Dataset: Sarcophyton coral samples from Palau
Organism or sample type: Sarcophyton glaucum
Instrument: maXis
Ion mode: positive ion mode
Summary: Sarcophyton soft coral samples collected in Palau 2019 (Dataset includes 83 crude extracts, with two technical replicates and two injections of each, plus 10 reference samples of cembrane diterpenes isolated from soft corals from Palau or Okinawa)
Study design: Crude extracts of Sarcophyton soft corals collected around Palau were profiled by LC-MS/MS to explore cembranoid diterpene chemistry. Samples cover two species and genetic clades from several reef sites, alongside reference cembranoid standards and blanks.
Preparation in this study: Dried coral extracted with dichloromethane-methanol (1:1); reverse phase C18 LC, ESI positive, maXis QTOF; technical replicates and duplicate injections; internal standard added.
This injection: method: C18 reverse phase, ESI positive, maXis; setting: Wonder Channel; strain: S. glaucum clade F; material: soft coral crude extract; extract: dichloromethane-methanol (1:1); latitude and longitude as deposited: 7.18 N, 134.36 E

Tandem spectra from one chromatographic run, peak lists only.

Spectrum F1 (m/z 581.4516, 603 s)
# large (30-100%)
325.2021	581.4515
# medium (5-30%)
326.2052	327.2151	579.4372
# small (0-5%)
323.1860

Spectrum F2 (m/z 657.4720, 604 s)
# large (30-100%)
657.4713
# medium (5-30%)
655.4581	655.4890
# small (0-5%)
159.0905	299.1866	339.1901	344.2800	355.2148	398.2352	399.2062	401.2248	402.2258	403.2417	408.2851	417.3010	419.2370	514.4897	515.5023	532.5100	588.4951	595.4331	596.4993	597.4495	597.4965	598.4639	599.4562	654.4665	654.5642

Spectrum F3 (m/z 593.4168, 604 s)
# large (30-100%)
337.1664
# medium (5-30%)
338.1697	593.4180
# small (0-5%)
280.2488

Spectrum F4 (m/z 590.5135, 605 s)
# large (30-100%)
337.1665
# medium (5-30%)
338.1697

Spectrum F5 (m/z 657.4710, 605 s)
# large (30-100%)
657.4726
# medium (5-30%)
355.2138	399.2057	401.2205	655.4619	655.4895
# small (0-5%)
105.0361	171.0912	197.1131	253.1777	254.1860	281.1761	299.1883	320.2790	337.1645	339.1833	356.2171	399.2457	403.2327	403.2873	417.3000	595.4354	596.4306	596.4971	597.4459	599.4592	654.4406	654.5176

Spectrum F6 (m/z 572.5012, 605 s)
# large (30-100%)
286.2219	315.1808	345.2338	569.4182	569.4474	570.4236	570.4493
# medium (5-30%)
93.0365	109.0695	131.0561	147.0894	149.1061	171.0917	173.1089	187.1266	274.2371	295.1733	301.2038	304.2384	313.1643	313.1997	314.2090	315.2221	317.1936	319.2107	323.2855	329.2371	570.5020

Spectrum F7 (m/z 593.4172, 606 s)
# large (30-100%)
337.1664
# medium (5-30%)
338.1696	593.4167

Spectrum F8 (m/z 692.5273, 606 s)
# large (30-100%)
692.5257
# medium (5-30%)
374.2941	438.2967	439.2993	628.5269	629.5292	690.5090
# small (0-5%)
152.0426	277.1991	293.1240	367.1786	368.1870	370.2614	375.2990	376.3076	385.2279	423.2702	434.2634	435.2657	440.3002	557.4933	559.4086	560.4201	626.5143	627.5067	629.4680	630.5291	689.5006

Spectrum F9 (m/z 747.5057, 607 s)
# large (30-100%)
184.0510	744.5412	747.5051
# medium (5-30%)
205.0654	233.0630	251.0755	269.0866	575.3535	684.5197	687.4837	688.4877	745.5457
# small (0-5%)
185.0564	187.0533	223.0789	252.0783	270.0874	308.1356	572.3884	635.3765

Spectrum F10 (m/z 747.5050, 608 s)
# large (30-100%)
184.0513	744.5427	745.5458	747.5052
# medium (5-30%)
233.0636	251.0743	252.0781	269.0879	270.0904	308.1371	493.2902	575.3561	635.3749	684.5179	685.5240	687.4828	688.4828
# small (0-5%)
185.0536	187.0538	205.0655	223.0771	572.3868	632.4151	689.5024

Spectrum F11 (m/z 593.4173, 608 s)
# large (30-100%)
337.1661
# medium (5-30%)
309.2051	338.1686	339.1813	340.1836	341.1988	590.4752	591.4496	591.4968	593.4171

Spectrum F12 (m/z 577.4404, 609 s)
# large (30-100%)
577.4417
# medium (5-30%)
295.1745	323.1868	325.2018
# small (0-5%)
121.0714	145.0744	147.0902	157.0756	159.0907	165.0670	171.0927	197.1113	225.1440	237.1280	253.1247	267.1949	296.1769	321.1690	324.1893	326.2073	326.2365	535.3961	536.3949	574.4164	574.4510	575.3850	575.4200	575.4547

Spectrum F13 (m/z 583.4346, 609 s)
# large (30-100%)
325.2023	581.4521	583.4348
# medium (5-30%)
326.2055	327.2173	328.2203	580.4416
# small (0-5%)
307.1869	324.1917	327.1840	329.1996	353.2010

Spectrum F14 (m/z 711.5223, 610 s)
# large (30-100%)
333.1948
# medium (5-30%)
151.0489	163.0497	165.0667	177.0678	191.0849	203.0864	273.1707	283.1548	301.1668	302.1715	334.1986	352.3113	379.3108	416.3143	576.4954	708.5255	709.5250
# small (0-5%)
205.1026

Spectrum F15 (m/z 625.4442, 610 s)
# large (30-100%)
369.1946	622.0284
# medium (5-30%)
367.1789	370.1976	477.9850	540.0031	623.0320	625.4449
# small (0-5%)
558.0146

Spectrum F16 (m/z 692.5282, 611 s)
# large (30-100%)
438.2954	628.5284	692.5278
# medium (5-30%)
374.2947	375.2976	439.2989	629.5305
# small (0-5%)
152.0428	376.3082	440.2940	630.5369	689.5289	690.5323

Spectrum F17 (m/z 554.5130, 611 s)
# large (30-100%)
284.2809	518.4893	536.5007	537.5042
# medium (5-30%)
95.0510	109.0689	235.1876	252.2154	266.2681	285.2857	297.1682	299.1860	301.2020	323.1852	488.4789	500.4795	519.4943	538.5081
# small (0-5%)
123.0876	133.0737	254.2705	294.2308	302.2918	324.1899	551.6292

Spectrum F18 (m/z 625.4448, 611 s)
# large (30-100%)
622.0285
# medium (5-30%)
367.1788	369.1935	370.1975	540.0035	623.0317	625.4456
# small (0-5%)
371.2076	477.9838	558.0139	623.4633

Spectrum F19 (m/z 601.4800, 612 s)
# large (30-100%)
343.2136	345.2295	599.4636	601.4788
# medium (5-30%)
344.2174	346.2329	598.4515
# small (0-5%)
159.0917	342.1985	347.2154	539.4418	581.4148

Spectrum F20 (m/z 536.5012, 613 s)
# large (30-100%)
262.2372
# medium (5-30%)
250.2361	263.2407	280.2491
# small (0-5%)
281.2530

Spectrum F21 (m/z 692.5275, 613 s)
# large (30-100%)
438.2967	558.4852	628.5294	689.5359	692.5283
# medium (5-30%)
374.2918	434.2604	439.2999	559.4898	629.5350	690.5393
# small (0-5%)
147.0908	375.2957	376.3029	436.2634	437.3089	440.3006	630.5359

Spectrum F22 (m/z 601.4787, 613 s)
# large (30-100%)
343.2129	345.2293	599.4638	601.4785
# medium (5-30%)
219.0434	341.1960	342.2034	344.2168	346.2338	347.2442	348.1866	539.4410	540.4456	581.4211	598.4506
# small (0-5%)
159.0914	267.1945	347.2082	582.4221

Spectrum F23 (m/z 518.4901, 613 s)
# large (30-100%)
262.2373
# medium (5-30%)
250.2353	263.2411	280.2495
# small (0-5%)
256.2474	281.2544

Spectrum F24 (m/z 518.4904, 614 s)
# large (30-100%)
262.2373
# medium (5-30%)
250.2368	263.2397	280.2489

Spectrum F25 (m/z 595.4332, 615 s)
# large (30-100%)
595.4327
# medium (5-30%)
339.1826	341.1986
# small (0-5%)
105.0369	226.1991	247.1523	281.1725	299.1889	325.2048	337.1667	338.1655	340.1861	342.2033	343.2135	357.1905	537.4229	581.4213	592.4705	592.6763	593.4190	593.4520

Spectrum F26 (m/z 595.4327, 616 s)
# large (30-100%)
595.4325
# medium (5-30%)
339.1817
# small (0-5%)
133.0738	337.1646	338.1693	340.1841	341.1981	342.2019	343.2147	537.4246	592.4556	592.6719	593.4194

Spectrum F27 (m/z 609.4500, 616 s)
# large (30-100%)
353.1983	609.4502
# medium (5-30%)
354.2020	355.2139	356.2166	607.4330
# small (0-5%)
145.0757	159.0908	173.1096	199.1259	225.1488	253.1793	323.1854	337.1655	351.1838	357.2274

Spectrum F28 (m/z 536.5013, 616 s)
# large (30-100%)
262.2375
# medium (5-30%)
250.2358	263.2401	280.2494
# small (0-5%)
94.0303	282.2638

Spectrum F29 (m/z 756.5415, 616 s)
# large (30-100%)
756.5417
# medium (5-30%)
320.1368	584.3917	644.4099	696.5242
# small (0-5%)
147.0902	184.0507	196.0504	246.1300	256.1169	274.1295	292.1412	302.1255	303.1306	317.1595	321.1422	472.2601	499.3779	500.3754	501.3077	585.3945	645.4141	654.4331	697.5245	698.5266	753.5592	754.5554	754.6223

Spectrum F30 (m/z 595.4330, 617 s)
# large (30-100%)
595.4325
# medium (5-30%)
339.1824
# small (0-5%)
337.1658	340.1865	341.1980	593.4203

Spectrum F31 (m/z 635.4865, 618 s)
# large (30-100%)
635.4861
# medium (5-30%)
353.2206	381.1946
# small (0-5%)
145.0717	147.0883	295.1767	299.1857	317.1970	317.2345	321.1686	354.2223	380.2183	382.1971	383.2120	570.4905	579.4343	593.4395	595.4327	596.4374	632.4917	633.1523	633.5010

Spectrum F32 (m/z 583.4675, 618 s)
# large (30-100%)
325.2030	327.2190	581.4522	583.4670
# medium (5-30%)
147.0900	323.1871	324.1914	326.2076	328.2217	329.2320	580.4418
# small (0-5%)
327.1789	329.2010

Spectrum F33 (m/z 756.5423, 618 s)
# large (30-100%)
756.5411
# medium (5-30%)
320.1394	644.4103	696.5184	753.5464	754.5554
# small (0-5%)
97.0665	107.0545	131.0593	147.0907	147.9872	184.0499	256.1158	274.1251	292.1419	302.1237	311.2616	321.1380	361.2664	472.2628	497.3002	584.3895	585.3914	645.4161	697.5246	752.5317	753.4901	754.6179

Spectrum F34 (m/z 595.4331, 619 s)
# large (30-100%)
595.4329
# medium (5-30%)
309.2061	339.1808	341.1989	343.2145	593.4533
# small (0-5%)
145.0751	149.0721	161.1038	205.1024	213.1423	259.1516	310.2123	325.2035	337.1660	337.2030	338.1716	338.2062	339.2158	340.1873	342.1989	537.4246	538.4266	539.4342	592.4734	592.5287	592.6755	593.6714

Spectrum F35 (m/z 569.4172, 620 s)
# large (30-100%)
569.4168
# medium (5-30%)
313.1654	315.1811	567.4355
# small (0-5%)
95.0520	109.0699	147.0904	161.1080	284.2795	286.2240	311.1844	314.1686	317.1994	534.5214	552.5338	553.5363	566.4360

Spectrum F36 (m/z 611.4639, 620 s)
# large (30-100%)
353.2000	355.2148	608.4368	609.4482	611.4622
# medium (5-30%)
147.0918	338.1731	354.2019	356.2174	357.2291	358.2395	359.2161	608.6740	609.6734
# small (0-5%)
107.0521	133.0751	159.0938	292.2469

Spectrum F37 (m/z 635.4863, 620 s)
# large (30-100%)
635.4858
# medium (5-30%)
353.2209	633.5041
# small (0-5%)
84.9928	105.0380	107.0534	133.0750	147.0884	161.1086	295.1769	311.1723	314.2318	327.2171	354.2224	367.1795	377.2546	378.2356	381.1917	383.2478	428.3648	569.4271	570.4849	579.4383	593.4317	594.4377	595.4329	632.4902	633.1469

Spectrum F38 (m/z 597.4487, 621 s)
# large (30-100%)
309.2058	341.1989	595.4329	597.4482
# medium (5-30%)
310.2096	339.1813	342.2007	343.2127	345.2286	537.4251	594.4209	594.4598
# small (0-5%)
145.0734	337.1654	369.2291	538.4274	539.4386

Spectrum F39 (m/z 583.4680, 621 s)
# large (30-100%)
581.4513	583.4681
# medium (5-30%)
325.2021	327.2179	328.2207	329.2333	580.4412
# small (0-5%)
326.2050	330.2372

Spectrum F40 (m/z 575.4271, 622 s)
# large (30-100%)
575.4271
# medium (5-30%)
323.1852	463.2981	464.3015	573.4387
# small (0-5%)
317.1614	317.1947	320.2445	321.1726	351.1677	465.3011	515.4390	572.4667

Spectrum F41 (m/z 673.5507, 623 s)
# large (30-100%)
417.3016	670.5030	673.5505
# medium (5-30%)
418.3057	558.3729	559.3772	671.5055
# small (0-5%)
179.0567	310.2601	374.2645	419.3058	446.2464

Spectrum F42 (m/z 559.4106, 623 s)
# large (30-100%)
559.4116
# medium (5-30%)
119.0566	121.0708	135.0885	147.0909	159.0917	173.1101	302.2735	303.2168	556.4414	557.4497
# small (0-5%)
95.0550	107.0523	131.0552	133.0730	135.0511	145.0733	157.0741	161.1082	171.0898	175.1258	185.1102	199.1268	278.1950	301.1648	301.1977	304.2195	307.1977

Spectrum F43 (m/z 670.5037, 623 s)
# large (30-100%)
417.3019	670.5032
# medium (5-30%)
418.3052	446.2443	558.3730	559.3776	667.5142
# small (0-5%)
611.4523	668.5308

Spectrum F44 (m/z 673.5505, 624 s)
# large (30-100%)
417.3023	673.5505
# medium (5-30%)
310.2614	418.3048	558.3745	670.5029	671.5007
# small (0-5%)
137.0400	374.2623

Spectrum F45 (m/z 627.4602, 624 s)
# large (30-100%)
371.2104
# medium (5-30%)
372.2136	373.2216	627.4594

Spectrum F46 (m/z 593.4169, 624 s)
# large (30-100%)
337.1651	593.4185
# medium (5-30%)
309.2095	310.2156	323.1864	338.1758	339.1818	339.2207	341.1987	353.2009	590.4377	590.4724	591.4412
# small (0-5%)
81.0327	121.0727	145.0773	157.0724	159.0903	177.1076	185.1122	191.1297	259.1844	325.2000	340.2242	354.2064	537.4284	578.5845	591.5484

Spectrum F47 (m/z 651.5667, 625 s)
# large (30-100%)
115.0557	332.2442	377.3084	395.3186	396.2465	588.4943
# medium (5-30%)
84.9939	135.0886	253.1800	266.1584	271.1888	281.1739	299.1888	317.1990	318.2278	333.2475	349.2271	359.2979	378.3122	396.3207	397.2505	574.4765	575.4754	581.4514	589.4964	608.4214	648.5116	649.4965

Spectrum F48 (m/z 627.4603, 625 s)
# large (30-100%)
371.2106
# medium (5-30%)
372.2139	627.4606
# small (0-5%)
373.2203

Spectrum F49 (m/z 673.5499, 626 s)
# large (30-100%)
417.3023	671.4875	673.5467
# medium (5-30%)
418.3050	563.3529	670.5071
# small (0-5%)
310.2608	451.2289	564.3521

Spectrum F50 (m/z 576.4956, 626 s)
# large (30-100%)
320.2445	576.4940
# medium (5-30%)
321.1685	321.2482	323.1866	463.2992	573.4783	574.4811
# small (0-5%)
133.0723	147.0892	317.1981	322.2498	325.2042	461.3905

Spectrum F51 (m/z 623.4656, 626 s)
# large (30-100%)
371.2101	540.0027	623.4710
# medium (5-30%)
84.9923	302.2312	309.2048	311.2103	331.9424	353.2017	366.2364	367.2216	367.2421	369.2292	372.2087	393.9625	415.9643	455.9827	475.9890	477.9852	541.0070	558.0172	558.4858	559.4861	563.4422	564.4462	620.5287	621.4490	621.5085
